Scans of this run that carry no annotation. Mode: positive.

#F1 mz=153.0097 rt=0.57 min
(97.0068, 100),(78.9957, 29),(101.0130, 24),(141.9874, 21),(140.9792, 20),(141.0141, 18),(123.0087, 16),(104.9944, 15),(110.0189, 13),(118.0145, 12),(108.9910, 8),(109.0107, 8),(79.0234, 7),(138.9985, 6),(122.9678, 5),(150.9627, 4)

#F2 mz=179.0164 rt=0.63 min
(159.0066, 100),(101.0026, 91),(140.0105, 51),(142.9747, 45),(97.0069, 19),(110.0085, 13),(143.9853, 11),(174.9814, 11),(99.0033, 9),(119.0107, 9),(152.9668, 6),(176.9832, 6),(105.0153, 6),(95.0083, 5),(160.9869, 4),(140.9967, 4)

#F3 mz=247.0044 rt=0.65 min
(159.0062, 100),(143.0121, 43),(186.9285, 34),(187.0018, 32),(143.9829, 27),(168.9923, 27),(171.9048, 24),(153.8951, 15),(168.9188, 13),(125.0016, 13),(189.9162, 7),(140.9993, 5),(204.9348, 5),(125.9726, 5),(108.9167, 4)

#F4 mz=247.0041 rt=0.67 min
(159.0067, 100),(187.0015, 85),(143.0119, 66),(186.9256, 40),(168.9922, 36),(143.9830, 34),(140.9951, 27),(171.9040, 24),(168.9175, 21),(125.0030, 16),(125.9736, 15),(90.9022, 14),(153.8920, 10),(109.9778, 9),(189.9178, 7),(127.9873, 6)

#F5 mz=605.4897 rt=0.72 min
(545.4877, 100),(170.9568, 74),(152.9476, 49),(575.4927, 25),(155.9329, 21),(137.9217, 20),(168.9630, 16),(188.9676, 15),(545.9840, 13),(321.9298, 12),(247.9326, 11),(545.4282, 7),(173.9470, 7),(575.9906, 6),(565.9551, 6),(150.9529, 6),(546.4837, 6),(361.9510, 5),(343.0592, 5),(320.9208, 5),(489.4771, 5),(123.9911, 4)

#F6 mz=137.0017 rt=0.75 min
(86.9927, 100),(95.0070, 96),(95.9975, 93),(104.0156, 40),(77.9867, 35),(116.0053, 22),(86.0045, 20),(97.0053, 18),(104.0003, 14),(109.9908, 11),(79.0195, 11),(100.0002, 11),(87.9971, 6),(78.9960, 5),(74.0111, 5),(87.0477, 5),(134.9787, 5),(107.9893, 4)

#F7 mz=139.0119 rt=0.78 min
(97.0074, 100),(78.9966, 52),(122.9689, 12),(104.9593, 11),(109.0118, 11),(108.9929, 8),(90.9739, 5),(88.9864, 5),(105.0132, 4),(90.9552, 4)

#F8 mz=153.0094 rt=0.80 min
(97.0079, 100),(78.9953, 34),(141.0170, 25),(104.9932, 17),(123.0083, 16),(101.0122, 15),(140.9782, 14),(109.0111, 14),(108.9890, 13),(88.9900, 13),(138.9995, 12),(79.0211, 11),(132.0125, 10),(90.9774, 10),(141.9858, 9),(110.0183, 9),(118.0161, 9),(122.9706, 6),(104.9723, 5),(106.9739, 5),(143.0020, 4)

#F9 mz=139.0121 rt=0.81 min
(97.0071, 100),(78.9958, 29),(88.9909, 11),(109.0123, 8),(98.9934, 7),(118.0167, 6),(120.9878, 6),(115.0191, 6),(79.9818, 5),(97.9962, 5),(122.9689, 5),(124.9635, 4),(123.9758, 4),(80.9926, 4),(110.0089, 4)

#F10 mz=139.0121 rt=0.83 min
(97.0073, 100),(78.9959, 44),(88.9924, 18),(122.9686, 16),(104.9603, 11),(96.9853, 10),(109.0144, 10),(120.9862, 8),(86.9957, 7),(79.0158, 6),(99.0055, 6),(123.9760, 5),(118.0131, 5),(118.9814, 5),(93.9850, 4),(117.9996, 4)

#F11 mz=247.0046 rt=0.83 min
(159.0060, 100),(187.0020, 72),(168.9897, 46),(171.9028, 45),(186.9279, 44),(143.0116, 41),(125.0012, 29),(143.9832, 25),(168.9186, 22),(140.9978, 19),(153.8937, 17),(189.9163, 9),(166.9970, 9),(171.9834, 9),(90.9011, 9),(125.9704, 7),(204.9336, 6),(97.0056, 6),(142.9694, 6),(111.9968, 5),(157.0091, 5),(153.8719, 5)

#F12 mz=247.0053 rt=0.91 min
(159.0074, 100),(187.0017, 70),(186.9285, 61),(143.0123, 59),(143.9831, 31),(168.9896, 25),(171.9011, 24),(168.9185, 21),(153.8924, 17),(125.0038, 14),(97.0094, 12),(90.9031, 11),(189.9178, 9),(140.9951, 8),(141.0200, 8),(78.9945, 7),(188.9231, 7),(173.8926, 5),(204.9353, 5),(125.9729, 5),(92.8993, 5),(187.9998, 4)

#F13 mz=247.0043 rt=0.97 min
(159.0064, 100),(187.0019, 49),(143.0113, 39),(186.9294, 31),(171.9031, 29),(143.9837, 28),(168.9185, 19),(125.0002, 19),(140.9954, 17),(168.9912, 13),(90.9029, 13),(189.9181, 11),(153.8946, 9),(157.0102, 6),(204.9443, 6),(108.9116, 5),(125.9708, 5),(176.9832, 4),(97.0064, 4)

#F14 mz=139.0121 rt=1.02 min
(97.0071, 100),(78.9970, 24),(104.9589, 18),(122.9690, 14),(99.0038, 12),(109.0110, 12),(79.0232, 11),(108.9903, 8),(115.0170, 8),(100.9982, 7),(127.0000, 7),(127.9688, 6),(118.0161, 6),(123.9732, 5)

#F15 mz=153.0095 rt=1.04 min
(97.0077, 100),(140.9801, 45),(109.0117, 35),(78.9960, 34),(101.0142, 27),(141.0170, 26),(123.0058, 23),(108.9885, 22),(79.0210, 18),(88.9820, 13),(141.9882, 13),(90.9802, 12),(110.0193, 12),(122.9675, 12),(104.9970, 10),(118.0158, 10),(134.9853, 8),(138.9967, 8),(90.9508, 7),(127.0098, 7),(87.9007, 6),(92.0087, 5)

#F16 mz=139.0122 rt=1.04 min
(97.0073, 100),(78.9964, 42),(122.9698, 19),(99.0015, 10),(118.0159, 9),(108.9888, 8),(123.9773, 7),(104.9569, 6),(79.0226, 6),(90.9801, 6),(115.0179, 5),(89.0381, 5),(98.0001, 4)

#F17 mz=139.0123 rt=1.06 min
(97.0073, 100),(78.9956, 43),(104.9614, 21),(118.0118, 16),(79.0197, 14),(88.9889, 11),(120.9890, 9),(93.9867, 9),(122.9694, 8),(116.9804, 7),(125.0064, 5),(105.9652, 5),(86.9850, 5),(94.9765, 5),(101.9948, 5),(115.0160, 5),(109.0120, 5),(113.9800, 5),(89.0091, 4),(88.9632, 4),(88.0012, 4)

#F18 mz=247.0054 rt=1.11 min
(159.0074, 100),(187.0005, 90),(186.9266, 60),(143.0117, 37),(168.9927, 34),(171.9036, 34),(125.0000, 28),(140.9956, 28),(143.9818, 25),(189.9188, 16),(168.9193, 16),(153.8970, 15),(171.9762, 14),(90.9031, 13),(204.9365, 11),(125.9718, 10),(157.0070, 10),(185.0037, 7),(108.9129, 7),(161.9947, 5),(170.9000, 5),(92.9016, 5)

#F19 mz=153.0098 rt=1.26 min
(97.0071, 100),(123.0067, 26),(141.0179, 25),(104.9947, 20),(78.9955, 19),(140.9804, 17),(101.0142, 16),(139.0003, 15),(109.0126, 13),(118.0173, 11),(108.9909, 8),(127.0001, 8),(110.0196, 8),(88.9900, 6),(124.9903, 5),(107.9816, 4)

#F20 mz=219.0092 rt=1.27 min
(159.0059, 100),(143.9831, 34),(219.0122, 26),(140.9996, 21),(152.9666, 16),(99.0029, 10),(200.9979, 9),(97.0060, 9),(126.0140, 8),(125.9744, 7),(88.0046, 7),(134.9558, 7),(79.0208, 7),(158.9507, 6),(145.9740, 6),(150.9580, 6),(177.0164, 5),(124.0302, 5),(126.9595, 4),(178.9593, 4)

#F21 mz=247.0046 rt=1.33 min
(159.0077, 100),(143.9838, 45),(143.0121, 39),(187.0001, 38),(186.9281, 38),(168.9903, 30),(171.9043, 24),(153.8920, 22),(168.9179, 17),(140.9956, 15),(125.0042, 14),(189.9159, 13),(123.0062, 7),(157.0167, 7),(126.9814, 6),(171.9813, 6),(126.9240, 5),(140.8792, 4)

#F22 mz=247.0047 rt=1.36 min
(159.0066, 100),(187.0014, 82),(186.9285, 60),(171.9052, 56),(168.9920, 55),(143.0125, 42),(168.9185, 39),(153.8942, 36),(143.9825, 23),(189.9149, 21),(140.9967, 16),(125.0023, 15),(90.9015, 15),(166.9983, 10),(171.9860, 8),(139.0018, 5),(108.9126, 5),(125.9706, 5),(126.9240, 5),(182.0332, 4),(171.0166, 4),(161.9925, 4)

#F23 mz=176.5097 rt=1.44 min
(95.0085, 100),(104.0136, 46),(116.0054, 41),(86.0022, 27),(146.0067, 17),(125.0104, 15),(86.9935, 15),(96.0014, 15),(76.9980, 8),(108.9948, 5)

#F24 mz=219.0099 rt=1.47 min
(159.0068, 100),(143.9818, 28),(140.9950, 12),(158.9516, 10),(219.0078, 7)

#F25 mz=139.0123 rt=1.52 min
(97.0066, 100),(122.9685, 21),(78.9944, 15),(104.9571, 11),(123.9804, 9),(95.0076, 7),(100.0510, 7),(127.0026, 6),(99.0055, 5),(109.0125, 4),(127.9691, 4),(80.9927, 4)

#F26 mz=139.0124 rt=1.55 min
(97.0067, 100),(78.9955, 63),(88.9899, 19),(123.9774, 11),(96.9603, 10),(104.9601, 10),(87.0022, 9),(79.0192, 6),(100.9958, 5),(113.0101, 5),(122.9565, 5),(125.9544, 5),(102.9513, 4),(94.9705, 4)

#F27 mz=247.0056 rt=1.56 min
(159.0069, 100),(187.0018, 80),(186.9278, 66),(143.0102, 60),(171.9031, 58),(168.9922, 36),(153.8939, 30),(168.9176, 29),(143.9834, 28),(140.9950, 26),(125.0003, 22),(90.9028, 21),(108.9152, 11),(189.9116, 11),(157.0127, 9),(99.0044, 8),(204.9423, 8),(105.9176, 7),(97.0087, 7),(167.0055, 6),(171.9769, 6),(158.9695, 6)

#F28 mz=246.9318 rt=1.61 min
(159.0073, 100),(186.9285, 71),(187.0006, 62),(143.0106, 57),(168.9163, 39),(153.8949, 36),(143.9821, 36),(171.9060, 30),(189.9145, 25),(168.9914, 20),(90.9021, 19),(125.0030, 16),(141.0004, 12),(99.0044, 9),(157.0123, 8),(160.0108, 6),(144.9372, 5),(123.0030, 4),(156.9606, 4),(161.9968, 4)

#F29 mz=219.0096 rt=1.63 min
(159.0077, 100),(143.9805, 49),(99.0041, 21),(125.9737, 18),(158.9538, 15),(161.9968, 10),(145.9787, 9),(97.0025, 9),(96.9925, 8),(143.9331, 8),(152.9688, 7),(117.0155, 7),(89.9862, 6),(200.9961, 6),(219.0132, 5),(140.9984, 5),(161.0058, 5),(182.0215, 5),(134.9544, 4),(203.9457, 4),(157.0089, 4),(163.0303, 4)

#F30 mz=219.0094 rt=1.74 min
(159.0067, 100),(143.9837, 67),(219.0104, 16),(143.9309, 15),(140.9948, 14),(158.9567, 11),(177.0170, 11),(134.9528, 11),(99.0014, 8),(157.0115, 8),(78.9968, 7),(141.9999, 7),(123.9833, 6),(97.0023, 5),(122.9888, 5),(139.0002, 4),(134.9795, 4)

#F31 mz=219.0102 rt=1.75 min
(159.0057, 100),(143.9847, 37),(158.9531, 18),(140.9963, 17),(219.0091, 13),(143.9272, 11),(122.9845, 9),(107.0332, 8),(125.9724, 8),(99.0016, 7),(97.0072, 7),(143.9599, 5),(98.0274, 4),(146.0037, 4),(110.9402, 4)

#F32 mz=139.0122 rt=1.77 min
(97.0070, 100),(78.9948, 19),(104.9567, 19),(95.0061, 16),(79.0200, 13),(122.9690, 12),(86.9941, 11),(123.9799, 10),(109.0129, 8),(108.9872, 7),(118.0110, 7),(106.0088, 6),(107.9457, 6),(91.0437, 6),(104.0144, 5)

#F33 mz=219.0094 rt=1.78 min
(159.0055, 100),(143.9830, 58),(140.9958, 19),(141.9873, 9),(219.0079, 8),(78.9955, 8),(134.9512, 7),(123.9802, 5),(158.9528, 5),(119.9990, 5),(143.9316, 5),(106.9260, 5),(107.9474, 5),(154.9580, 5),(118.0003, 4),(200.9959, 4),(158.9766, 4),(138.9653, 4)

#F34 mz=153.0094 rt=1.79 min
(97.0068, 100),(123.0078, 45),(78.9965, 38),(101.0141, 33),(110.0187, 30),(141.0145, 21),(109.0093, 19),(140.9806, 19),(104.9959, 14),(141.9862, 9),(150.9675, 9),(90.9793, 8),(108.9883, 8),(118.0167, 8),(79.0211, 7),(139.0007, 7),(96.9848, 4)

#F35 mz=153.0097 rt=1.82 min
(97.0073, 100),(78.9958, 35),(141.0149, 32),(110.0180, 31),(101.0135, 30),(140.9799, 27),(123.0070, 25),(104.9934, 22),(118.0149, 13),(115.0199, 12),(109.0103, 11),(120.9918, 8),(88.9880, 8),(104.9595, 7),(108.9740, 6),(108.9880, 6),(132.0146, 6),(79.0199, 6),(106.9756, 6),(141.9910, 5),(109.0666, 5),(138.9986, 4)

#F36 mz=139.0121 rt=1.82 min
(97.0073, 100),(78.9955, 33),(79.0216, 17),(90.9759, 13),(123.9769, 10),(122.9692, 9),(88.9911, 8),(104.9619, 7),(80.0241, 6),(80.0026, 6),(95.9878, 5),(126.9958, 5),(104.9956, 5),(96.0060, 5),(87.9611, 4),(92.9508, 4),(100.9872, 4)

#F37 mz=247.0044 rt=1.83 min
(159.0075, 100),(186.9283, 92),(187.0023, 74),(171.9037, 70),(153.8939, 67),(143.9838, 45),(143.0108, 44),(125.0021, 35),(168.9174, 31),(168.9927, 28),(189.9138, 28),(90.9030, 22),(140.9973, 19),(108.9126, 11),(142.9756, 10),(173.9038, 9),(157.0140, 8),(204.9393, 7),(166.9959, 6),(125.9736, 6),(109.0040, 5),(126.9217, 5)

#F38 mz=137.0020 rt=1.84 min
(95.0082, 100),(95.9980, 88),(86.9925, 63),(104.0143, 51),(86.0041, 26),(97.0040, 22),(77.9872, 17),(125.0124, 5),(71.0070, 5),(99.0049, 5),(87.9283, 4),(116.0075, 4)

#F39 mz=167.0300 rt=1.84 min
(108.0178, 100),(100.0012, 87),(111.0027, 85),(90.9493, 67),(153.9571, 61),(109.0076, 54),(134.9191, 53),(138.9985, 43),(95.0107, 39),(154.9213, 37),(96.9938, 34),(86.9925, 33),(151.9658, 32),(152.9277, 31),(101.9958, 29),(120.9760, 29),(108.9584, 28),(160.9065, 26),(78.0118, 25),(157.0149, 25),(155.0241, 24),(118.9720, 23)

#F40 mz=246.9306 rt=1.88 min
(159.0060, 100),(171.9041, 65),(186.9282, 65),(187.0013, 53),(143.9834, 45),(143.0117, 43),(168.9156, 30),(168.9914, 28),(125.0038, 18),(140.9928, 15),(90.9023, 14),(153.8924, 13),(108.9128, 11),(189.9156, 11),(204.9459, 10),(78.9985, 8),(125.9705, 7),(99.0028, 5),(154.9840, 5),(127.9890, 5),(177.9581, 4),(157.0109, 4)

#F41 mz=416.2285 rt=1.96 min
(176.1269, 100),(132.1006, 42),(97.0635, 21),(416.2285, 11),(223.0970, 11),(97.0282, 10),(87.0403, 10),(83.0484, 9),(127.0686, 7),(125.0545, 6),(165.0520, 6),(99.0474, 6),(143.0764, 6),(140.0418, 5),(131.0802, 5),(121.0638, 5),(125.1192, 4),(230.0619, 4)

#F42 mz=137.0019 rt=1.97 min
(95.0092, 100),(95.9989, 54),(86.9917, 40),(104.0127, 30),(116.0058, 26),(77.9872, 13),(86.0011, 12),(87.9967, 11),(125.0114, 8),(106.9988, 7),(96.9997, 7),(102.9559, 7)

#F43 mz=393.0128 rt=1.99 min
(259.0098, 100),(271.0074, 81),(289.0182, 81),(107.0499, 30),(150.9521, 27),(149.0600, 24),(229.9845, 24),(240.9975, 23),(152.9654, 18),(180.9951, 18),(199.0029, 16),(134.9552, 15),(333.0206, 14),(212.9829, 13),(120.9412, 13),(315.0055, 13),(197.9960, 12),(105.0342, 12),(196.9872, 11),(290.0156, 10),(166.9763, 10),(165.0470, 9)

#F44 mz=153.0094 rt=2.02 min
(97.0075, 100),(78.9964, 55),(141.0138, 28),(140.9822, 24),(90.9786, 18),(110.0183, 17),(108.9894, 16),(104.9905, 15),(123.0078, 14),(118.0153, 9),(132.0138, 8),(88.9929, 8),(99.0082, 7),(142.9966, 6),(126.9993, 6),(101.0121, 6),(141.9824, 5),(109.0101, 5),(139.0029, 5)

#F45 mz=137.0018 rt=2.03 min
(95.0085, 100),(95.9988, 71),(86.9935, 53),(104.0133, 28),(86.0022, 26),(116.0056, 12),(77.9871, 11),(97.0019, 10),(102.9518, 4)

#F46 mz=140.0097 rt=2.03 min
(97.0070, 100),(99.0039, 41),(124.9676, 22),(78.9961, 21),(117.0142, 19),(88.9930, 19),(106.9585, 15),(108.9886, 11),(101.9847, 9),(120.9827, 9),(122.9828, 7),(104.0151, 6),(80.9915, 5),(122.9479, 4)

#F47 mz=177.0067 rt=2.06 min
(95.0087, 100),(104.0135, 57),(86.0036, 44),(96.0057, 37),(105.0134, 18),(116.0067, 16),(97.0055, 15),(118.0005, 14),(125.0108, 11),(117.0039, 11),(86.9934, 9),(87.9951, 9),(126.0072, 8),(147.0048, 7),(108.9950, 7),(76.9981, 7),(77.9927, 5),(146.0101, 4)

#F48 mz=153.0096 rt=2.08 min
(97.0074, 100),(78.9963, 24),(108.9931, 22),(109.0098, 18),(140.9796, 17),(141.0183, 17),(123.0088, 17),(104.9945, 15),(110.0193, 13),(141.9863, 12),(118.0166, 7),(101.0145, 6),(79.0206, 6),(120.9854, 6),(123.9775, 6),(122.9663, 5),(142.9936, 5),(104.9583, 5),(124.9803, 5),(138.9999, 4)

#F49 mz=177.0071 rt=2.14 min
(95.0087, 100),(104.0145, 52),(86.0028, 35),(96.0065, 33),(116.0050, 28),(86.9984, 23),(105.0122, 17),(117.0036, 16),(117.9982, 16),(125.0091, 14),(126.0103, 12),(97.0040, 9),(147.0042, 6),(77.9876, 5),(108.9943, 5),(146.0085, 5),(87.9990, 4)

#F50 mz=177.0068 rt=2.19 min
(95.0090, 100),(104.0146, 36),(86.0028, 27),(96.0046, 23),(116.0049, 20),(117.0039, 12),(86.9950, 11),(125.0114, 10),(118.0008, 9),(105.0124, 8),(126.0091, 7),(147.0067, 6),(108.9953, 6),(76.9983, 5),(146.0060, 4)

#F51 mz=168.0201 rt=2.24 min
(108.0168, 100),(101.9979, 82),(109.0044, 56),(100.0006, 43),(138.0182, 31),(92.9933, 20),(101.0054, 20),(111.0029, 18),(120.9793, 13),(110.0104, 13),(78.0149, 10),(151.9978, 9),(87.0220, 9),(138.9891, 8),(97.0088, 8),(86.0052, 8),(118.0160, 7),(99.0087, 7),(102.9703, 6),(89.0085, 5),(81.9926, 4),(88.9188, 4)

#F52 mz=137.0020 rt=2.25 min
(95.0090, 100),(95.9987, 58),(86.9920, 49),(104.0139, 46),(86.0029, 31),(77.9871, 12),(116.0061, 10),(116.9951, 8),(125.0106, 6),(76.9969, 5),(105.0067, 5),(97.0000, 5),(71.0075, 5),(77.9179, 5)

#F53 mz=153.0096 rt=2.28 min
(97.0068, 100),(140.9816, 43),(78.9968, 28),(141.0164, 27),(101.0127, 26),(118.0173, 23),(123.0083, 21),(104.9949, 14),(110.0212, 10),(79.0216, 9),(114.0050, 8),(109.0124, 7),(88.9917, 6),(106.9925, 5),(118.9820, 5),(132.0213, 5),(124.9826, 5),(115.0191, 4),(108.9905, 4)

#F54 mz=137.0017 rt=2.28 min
(95.0086, 100),(86.9928, 63),(104.0144, 49),(95.9989, 46),(86.0025, 31),(77.9864, 25),(116.0066, 20),(97.0030, 10),(95.9786, 8),(71.0055, 7),(103.9939, 6),(95.1061, 6),(125.0087, 5),(111.0645, 4)

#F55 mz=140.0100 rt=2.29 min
(97.0067, 100),(99.0019, 55),(119.0094, 46),(122.9678, 42),(124.9627, 39),(110.0076, 31),(124.9987, 26),(124.8997, 21),(95.0096, 20),(108.0145, 19),(102.9927, 18),(86.9831, 17),(127.9688, 16),(79.9780, 15),(100.0110, 15),(101.9924, 13),(110.9821, 11),(117.0147, 9),(108.9910, 8)

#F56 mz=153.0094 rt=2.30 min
(97.0066, 100),(78.9963, 44),(123.0088, 23),(141.0147, 19),(101.0136, 18),(104.9929, 17),(118.0167, 17),(109.0117, 16),(108.9886, 14),(139.0015, 14),(140.9788, 14),(132.0135, 14),(150.9642, 13),(122.9685, 13),(110.0160, 12),(132.9530, 8),(74.9282, 7),(90.9462, 7),(141.9855, 7),(106.9756, 6),(109.9951, 5),(88.9635, 5)

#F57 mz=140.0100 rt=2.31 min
(97.0070, 100),(78.9960, 49),(99.0051, 40),(110.0103, 27),(106.9523, 18),(119.0161, 15),(95.9964, 15),(122.9842, 12),(125.9727, 11),(124.9657, 11),(92.9944, 10),(108.9913, 10),(78.9790, 9),(87.9955, 8),(137.0206, 5)

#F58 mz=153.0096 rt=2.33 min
(97.0069, 100),(140.9776, 66),(141.0153, 61),(110.0163, 38),(123.0066, 34),(101.0125, 31),(78.9957, 27),(122.9685, 19),(141.9874, 18),(90.9809, 15),(118.0169, 14),(138.9990, 13),(104.9946, 13),(104.9539, 13),(88.9948, 13),(132.0128, 12),(90.9462, 12),(99.0031, 10),(142.9883, 9),(125.9959, 8),(150.9647, 7),(100.9306, 6)

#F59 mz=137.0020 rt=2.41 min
(95.0087, 100),(95.9984, 75),(86.9925, 59),(86.0029, 37),(77.9877, 35),(104.0147, 32),(116.0060, 19),(96.9978, 14),(76.9936, 11),(87.9956, 9),(125.0105, 8),(71.0076, 5),(107.0000, 5),(108.0148, 4)

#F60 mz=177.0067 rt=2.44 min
(95.0089, 100),(104.0143, 42),(86.0039, 35),(96.0062, 31),(116.0056, 19),(86.9943, 17),(126.0096, 12),(97.0020, 11),(125.0114, 10),(105.0121, 9),(117.9981, 9),(147.0047, 7),(117.0044, 7),(91.0535, 6),(146.0074, 6),(87.9947, 5),(108.9943, 4)

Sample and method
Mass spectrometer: Maxis II HD Bruker q-TOF
Preparation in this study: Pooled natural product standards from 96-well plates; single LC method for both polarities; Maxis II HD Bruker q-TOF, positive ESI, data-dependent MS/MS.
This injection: run type: standard
Title: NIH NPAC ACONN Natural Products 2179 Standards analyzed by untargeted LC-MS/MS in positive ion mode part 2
